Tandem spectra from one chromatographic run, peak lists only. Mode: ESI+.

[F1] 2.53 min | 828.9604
High (50-100%) | 827.417,828.954
Mid (10-50%) | 144.046,369.701,372.720,487.249,550.740,622.024,807.967,826.395

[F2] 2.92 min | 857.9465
High (50-100%) | 857.954
Mid (10-50%) | 204.066,229.101,229.140,410.183,427.187,447.245,524.229,546.310,833.421

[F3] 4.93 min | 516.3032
High (50-100%) | 184.051
Mid (10-50%) | 81.919,93.010,95.027,110.032,175.010,264.936,309.225,334.232,371.906

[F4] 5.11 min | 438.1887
High (50-100%) | 438.189
Mid (10-50%) | 303.104,304.108,423.927
Low (0-10%) | 107.035,224.207,227.173,245.094,267.083,299.234

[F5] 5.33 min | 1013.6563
High (50-100%) | 184.051,494.317,520.335
Mid (10-50%) | 104.073,483.238,495.320,520.430,521.336,542.314,1013.658

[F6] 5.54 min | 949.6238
High (50-100%) | 496.333
Mid (10-50%) | 184.049,497.336
Low (0-10%) | 86.106,104.073,116.042,496.401,497.401,498.343,519.322

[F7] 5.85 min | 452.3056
High (50-100%) | 280.282
Mid (10-50%) | 110.072,110.105,119.053,132.069,154.984,281.287,298.295,304.066,452.311

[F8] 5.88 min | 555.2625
High (50-100%) | 198.952
Mid (10-50%) | 133.056,371.212,392.342,426.107,463.213,473.336,493.221,512.276,555.257

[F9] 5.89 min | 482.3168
High (50-100%) | 341.293
Mid (10-50%) | 81.029,123.086,310.296,313.260,339.278,342.298
Low (0-10%) | 184.049,343.297,480.537

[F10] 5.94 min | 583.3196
High (50-100%) | 154.984
Mid (10-50%) | 98.948,99.082,104.074,149.116,153.107,341.296,381.282,382.336,421.258

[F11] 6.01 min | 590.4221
High (50-100%) | 121.033,133.055,165.066,247.188,291.217
Mid (10-50%) | 89.022,147.053,177.087,273.210,447.247

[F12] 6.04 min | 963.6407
High (50-100%) | 482.318
Mid (10-50%) | 174.791,338.096,339.277,341.292,483.318,524.351,546.342,547.350
Low (0-10%) | 464.298

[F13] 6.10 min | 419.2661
High (50-100%) | 419.267
Mid (10-50%) | 127.004,171.035
Low (0-10%) | 98.947,155.062,200.089,210.172,283.244,293.123,333.163

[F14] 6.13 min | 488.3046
High (50-100%) | 176.969,445.261
Mid (10-50%) | 194.988,226.235,291.178,347.278,427.253,447.274,472.322,488.305

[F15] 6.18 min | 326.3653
High (50-100%) | 186.200,326.364
Mid (10-50%) | 120.048,129.072,184.193
Low (0-10%) | 117.032,131.045,187.214,242.905,286.294

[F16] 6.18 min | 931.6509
High (50-100%) | 466.321
Mid (10-50%) | 184.047,185.050,448.306,467.324,782.559
Low (0-10%) | 109.033,198.034,546.348,572.374

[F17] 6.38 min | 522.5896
High (50-100%) | 522.592
Mid (10-50%) | 133.057,184.048,270.294,340.281
Low (0-10%) | 95.047,154.983,339.274,341.298,520.629

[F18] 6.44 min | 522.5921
High (50-100%) | 522.590
Mid (10-50%) | 104.072,184.049,339.275,520.585
Low (0-10%) | 98.948,124.970,338.275,340.280,411.354

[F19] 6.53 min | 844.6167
High (50-100%) | 184.050
Mid (10-50%) | 146.952,783.527,785.552,786.549,842.604,844.616
Low (0-10%) | 659.534,784.533,787.552

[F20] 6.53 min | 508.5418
High (50-100%) | 508.540
Low (0-10%) | 112.843,256.248,263.240,284.276,338.330,369.327,467.234,506.431,506.562

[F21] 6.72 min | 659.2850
High (50-100%) | 659.283
Mid (10-50%) | 81.038,119.049,124.978,125.100,133.140,172.990,174.999,194.984,467.371

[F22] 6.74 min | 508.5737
High (50-100%) | 508.574
Mid (10-50%) | 256.246,284.282
Low (0-10%) | 102.060,193.101,257.255,264.255,281.154,383.073,505.680

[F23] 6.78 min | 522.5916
High (50-100%) | 522.591
Low (0-10%) | 155.079,184.050,270.268,270.300,348.350,349.355,366.365,367.362,520.570

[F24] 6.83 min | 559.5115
High (50-100%) | 559.511
Mid (10-50%) | 119.054,136.072,285.148,403.269
Low (0-10%) | 84.986,87.005,89.020,357.075,441.305

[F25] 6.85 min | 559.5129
High (50-100%) | 559.514
Mid (10-50%) | 89.022,140.053,177.082,289.049,333.219,355.270,393.757
Low (0-10%) | 514.181,545.537

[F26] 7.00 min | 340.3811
High (50-100%) | 340.380
Mid (10-50%) | 96.057,114.057,115.066,136.091,163.051,226.237,227.072,255.114,324.313

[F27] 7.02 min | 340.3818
High (50-100%) | 340.380
Low (0-10%) | 81.032,87.976,104.999,156.114,193.040,296.135,322.239,324.319,338.324

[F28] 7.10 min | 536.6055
High (50-100%) | 282.264,536.607
Mid (10-50%) | 184.054,264.253,283.268,299.291,534.563
Low (0-10%) | 109.071,284.280,300.294

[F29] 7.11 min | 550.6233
High (50-100%) | 550.625
Mid (10-50%) | 268.295
Low (0-10%) | 195.059,234.121,284.281,381.099,439.207,509.536,532.577,548.608

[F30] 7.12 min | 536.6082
High (50-100%) | 282.264,536.606
Mid (10-50%) | 91.036,104.072,184.054,270.293,281.279,283.265,299.288
Low (0-10%) | 209.084

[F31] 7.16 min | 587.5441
High (50-100%) | 587.542
Mid (10-50%) | 145.974,291.155,306.258,329.283,344.225,517.373,585.479
Low (0-10%) | 162.881,183.097

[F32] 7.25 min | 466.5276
High (50-100%) | 466.529
Low (0-10%) | 111.084,123.084,173.027,184.153,215.231,242.264,274.213,324.853,456.651

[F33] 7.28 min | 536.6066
High (50-100%) | 536.608
Mid (10-50%) | 281.278,282.264,430.865,534.579
Low (0-10%) | 104.070,270.302,282.753,496.481,534.549

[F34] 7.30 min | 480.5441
High (50-100%) | 480.544
Low (0-10%) | 67.898,84.991,154.177,233.045,254.267,334.262,372.298,409.433,464.513

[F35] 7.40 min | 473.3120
High (50-100%) | 361.184
Mid (10-50%) | 230.077,249.050,250.056,305.117,306.116,306.164,362.187,417.248
Low (0-10%) | 165.065

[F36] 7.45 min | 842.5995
High (50-100%) | 178.100,184.050,783.524
Mid (10-50%) | 125.035,146.954,176.099,180.086,185.057,785.533,842.598

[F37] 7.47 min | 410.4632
High (50-100%) | 410.462
Mid (10-50%) | 186.200,242.262
Low (0-10%) | 114.095,159.159,200.185,204.057,257.287,279.103,296.313

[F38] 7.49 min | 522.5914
High (50-100%) | 522.590
Mid (10-50%) | 520.573
Low (0-10%) | 99.080,104.072,123.842,124.079,270.301,349.350,421.891,453.296

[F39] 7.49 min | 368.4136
High (50-100%) | 368.415
Mid (10-50%) | 352.346
Low (0-10%) | 95.058,121.067,145.072,147.088,158.876,226.117,280.280,327.225

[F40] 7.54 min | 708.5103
High (50-100%) | 184.051
Mid (10-50%) | 495.257,607.388
Low (0-10%) | 551.328,552.323,608.393,609.385,663.448,664.455,706.534

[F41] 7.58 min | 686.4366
High (50-100%) | 686.437
Low (0-10%) | 175.109,275.716,341.016,355.054,359.024,429.080,553.339,667.452,684.055

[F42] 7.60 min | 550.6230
High (50-100%) | 550.623
Mid (10-50%) | 345.136,376.384,377.389,394.400,474.366,508.527,548.400
Low (0-10%) | 320.062,530.392

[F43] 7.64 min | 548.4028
High (50-100%) | 376.382
Mid (10-50%) | 377.385,378.391,394.394,395.401,530.395,548.404
Low (0-10%) | 83.052,194.102,275.145

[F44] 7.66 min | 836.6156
High (50-100%) | 184.050
Mid (10-50%) | 146.952,178.095,185.053,207.975,651.520,766.569,768.577,834.576,836.607

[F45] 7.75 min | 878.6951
High (50-100%) | 184.049
Mid (10-50%) | 818.613,876.670,878.689
Low (0-10%) | 124.972,185.050,604.519,605.549,817.603,874.663

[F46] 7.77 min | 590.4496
High (50-100%) | 104.072,184.049,590.447
Mid (10-50%) | 105.074,124.971,167.949,170.035,446.096,512.771,587.543

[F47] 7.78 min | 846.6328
High (50-100%) | 184.051
Mid (10-50%) | 146.954,846.620
Low (0-10%) | 86.060,361.351,661.559,663.621,807.986,839.861,843.597

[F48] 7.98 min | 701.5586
High (50-100%) | 184.051
Mid (10-50%) | 109.066,229.134,308.914,339.277,429.203,455.928,657.275
Low (0-10%) | 255.149,263.085

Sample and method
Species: Homo sapiens
Instrument: maXis
Preparation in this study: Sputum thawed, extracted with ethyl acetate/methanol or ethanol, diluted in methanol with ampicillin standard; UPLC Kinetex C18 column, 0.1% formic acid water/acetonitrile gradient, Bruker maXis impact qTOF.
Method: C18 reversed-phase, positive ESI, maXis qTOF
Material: sputum
Study: Cross Sectional CF Sputum Samples
Tags: cystic fibrosis, sputum
